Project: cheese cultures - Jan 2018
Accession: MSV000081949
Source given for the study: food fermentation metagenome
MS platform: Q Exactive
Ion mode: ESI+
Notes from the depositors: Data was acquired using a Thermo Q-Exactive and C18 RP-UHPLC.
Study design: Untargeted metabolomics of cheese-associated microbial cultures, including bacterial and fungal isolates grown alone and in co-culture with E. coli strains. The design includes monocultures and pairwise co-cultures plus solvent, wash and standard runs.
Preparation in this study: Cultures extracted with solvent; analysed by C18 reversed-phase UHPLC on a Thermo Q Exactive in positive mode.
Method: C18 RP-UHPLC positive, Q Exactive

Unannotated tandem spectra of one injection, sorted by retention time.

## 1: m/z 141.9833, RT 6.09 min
79.018 100
88.023 50
70.013 19
56.965 9
118.967 8
120.024 6
60.958 2
97.028 2

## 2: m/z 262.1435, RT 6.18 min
262.144 100
90.977 24
84.960 11
143.082 3
91.058 3
126.104 3
201.046 3
63.047 2

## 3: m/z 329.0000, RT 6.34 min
98.984 100
174.992 13
264.873 12
237.908 11
90.977 11
226.894 8
242.908 5
176.990 5
282.884 3
220.934 3

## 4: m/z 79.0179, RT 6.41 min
79.021 100
63.998 76
61.011 25
62.019 7
56.965 3
52.019 3
62.990 2

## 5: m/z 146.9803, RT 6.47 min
123.964 100
124.015 30
64.928 19
146.980 9
105.954 8
122.019 7
83.013 4
142.026 3
123.023 3
64.955 2

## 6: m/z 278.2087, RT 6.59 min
278.210 100
80.948 70
213.922 40
204.044 12
254.245 9
201.923 8
183.912 8
198.895 7

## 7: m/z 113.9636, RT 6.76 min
71.029 100
72.937 25
80.035 21
90.948 11
100.024 5
62.024 5
113.964 4
59.061 3
91.001 3
94.045 2

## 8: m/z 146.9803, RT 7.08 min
123.964 100
124.015 18
64.928 15
146.981 10
105.954 9
83.013 5
64.955 4
122.019 3
92.018 3

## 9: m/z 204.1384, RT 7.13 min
204.139 100
113.964 48
131.974 21
154.990 7
72.937 3
189.115 3
163.098 2
163.050 2
121.957 1

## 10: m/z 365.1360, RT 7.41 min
365.136 100
206.930 21
224.939 14
158.858 2
149.950 2
56.926 2

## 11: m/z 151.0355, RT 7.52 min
88.004 100
89.002 77
97.009 52
111.020 43
98.007 41
112.018 33
115.964 30
71.952 25
100.014 23
111.968 22

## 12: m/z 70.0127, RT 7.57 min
69.045 100
70.029 37
70.065 12
70.048 5
69.992 1

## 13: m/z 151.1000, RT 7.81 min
88.004 100
97.010 53
111.020 50
115.964 22
133.975 13
138.980 10
87.004 8
78.999 6
110.071 6
151.098 6

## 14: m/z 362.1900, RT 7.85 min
347.162 100
362.185 68
348.166 11
279.173 5
129.949 4

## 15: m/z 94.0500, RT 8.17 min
71.029 100
80.035 25
54.034 21
53.998 19
62.024 7
72.028 3
53.039 3
67.055 2

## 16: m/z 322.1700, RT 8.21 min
265.097 100
322.168 50
252.089 40
276.856 13
266.100 10
308.151 5
253.098 5
258.844 4
235.882 4
239.889 4

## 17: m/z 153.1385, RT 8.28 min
153.138 100
89.002 96
98.007 57
112.018 42
88.004 32
100.014 27
117.959 26
101.011 24
97.010 19
135.970 15

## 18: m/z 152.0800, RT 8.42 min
88.004 100
111.020 44
97.009 44
89.002 29
115.964 25
100.014 15
133.975 15
98.007 13
112.018 13
152.082 11

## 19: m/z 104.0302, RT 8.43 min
58.066 100
60.958 6
87.055 3
62.929 3
64.019 3
61.040 3
60.081 2

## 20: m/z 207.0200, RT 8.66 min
115.964 100
133.975 35
184.001 13
156.991 10
165.991 8
84.960 5
116.973 4
165.114 2

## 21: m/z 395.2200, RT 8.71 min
331.177 100
349.188 61
189.005 59
173.010 54
174.989 48
177.005 47
313.167 33
116.972 32
115.964 30
158.995 28

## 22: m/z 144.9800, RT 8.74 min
121.966 100
62.929 17
103.955 12
144.982 11
120.965 4

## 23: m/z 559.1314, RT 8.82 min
559.131 100
80.948 6
105.966 4

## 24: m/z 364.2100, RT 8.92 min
265.097 100
364.215 20
253.097 10
266.100 9
251.081 8
252.089 5
350.198 3

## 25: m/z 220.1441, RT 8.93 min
156.969 100
155.933 69
138.959 40
137.923 29
220.145 23
113.964 19
179.985 11
155.974 10
131.974 6
173.944 6

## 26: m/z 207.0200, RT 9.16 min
115.964 100
133.975 32
184.001 11
156.991 9
165.991 7
116.972 4
207.017 2

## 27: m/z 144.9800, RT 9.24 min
121.966 100
62.929 18
144.982 12
103.955 12
120.965 3

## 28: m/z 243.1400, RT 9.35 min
178.960 100
114.956 51
201.976 24
132.967 23
196.970 19
107.967 10
202.110 5
184.889 5
169.817 4
170.071 4

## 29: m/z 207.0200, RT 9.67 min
115.964 100
133.975 34
184.001 12
156.991 11
165.991 8
116.972 4
165.113 3
207.017 3

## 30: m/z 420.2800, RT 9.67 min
321.160 100
420.278 26
149.023 16
322.164 13
251.082 13
71.086 6
363.208 4
350.199 3
274.970 3
57.070 3

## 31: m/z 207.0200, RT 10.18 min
115.964 100
133.975 35
184.001 14
156.991 10
165.991 7
165.113 5
116.973 3

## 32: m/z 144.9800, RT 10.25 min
121.966 100
62.929 18
144.982 14
103.955 10

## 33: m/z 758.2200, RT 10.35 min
299.061 100
91.057 68
167.055 49
239.094 36
359.028 28
225.043 23
73.047 18
355.071 18
149.045 16
300.061 15

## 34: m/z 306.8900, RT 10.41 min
90.977 100
170.030 22
167.994 20
64.978 4
82.989 4
237.993 4
215.018 3
83.086 3
214.196 3
101.027 3

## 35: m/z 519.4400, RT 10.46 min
519.438 100
177.055 67
57.070 22
64.978 8
233.118 6
164.988 6
101.020 6
208.029 6
149.061 5
88.042 5

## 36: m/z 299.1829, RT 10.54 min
299.182 100
253.177 11
162.998 10
90.977 10
235.896 2
169.876 2
284.723 2
200.012 2

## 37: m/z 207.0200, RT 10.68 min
115.964 100
133.975 34
184.001 12
156.991 10
165.991 8
165.113 5
116.973 3
207.017 2
148.087 2

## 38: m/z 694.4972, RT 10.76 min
495.264 100
439.202 84
383.141 35
551.327 33
607.394 30
57.070 28
663.459 12
496.272 9
327.076 9
64.978 8

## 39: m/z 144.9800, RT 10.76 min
121.966 100
62.929 18
144.982 13
103.955 11

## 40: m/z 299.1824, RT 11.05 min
299.182 100
253.177 11
162.998 7
90.977 3
225.080 2
76.024 2

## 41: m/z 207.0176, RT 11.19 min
115.964 100
133.975 35
184.001 14
156.991 12
165.991 8
165.113 5
116.973 3
207.017 2
148.087 2

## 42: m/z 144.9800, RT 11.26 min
121.966 100
62.929 18
144.982 12
103.955 12

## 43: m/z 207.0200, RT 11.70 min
115.964 100
133.975 35
184.002 13
156.991 10
165.991 8
165.114 4
116.973 4
207.018 3

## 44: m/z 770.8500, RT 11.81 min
226.952 100
158.964 57
90.977 45
362.927 16
430.911 5
294.940 3

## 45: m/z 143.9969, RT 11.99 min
79.018 100
88.023 31
70.013 26
122.019 14
121.966 13
56.965 12
84.960 8
81.014 3
120.024 3
60.958 2

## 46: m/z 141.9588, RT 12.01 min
79.018 100
88.023 40
70.013 24
56.965 9
118.967 7
120.024 5
60.958 3

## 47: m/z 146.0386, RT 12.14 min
123.964 100
124.015 40
128.951 29
64.928 18
105.954 12
122.019 12
97.008 11
88.968 7
123.023 7
55.935 6

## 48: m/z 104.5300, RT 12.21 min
60.958 100
58.066 84
81.015 43
97.008 40
90.019 29
62.930 6
53.039 4
60.081 3
56.965 3
75.895 3

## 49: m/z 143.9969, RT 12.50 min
84.960 100
122.019 71
120.024 49
102.970 19
97.008 14
79.018 11
121.966 8
120.981 7
88.023 7
102.013 4
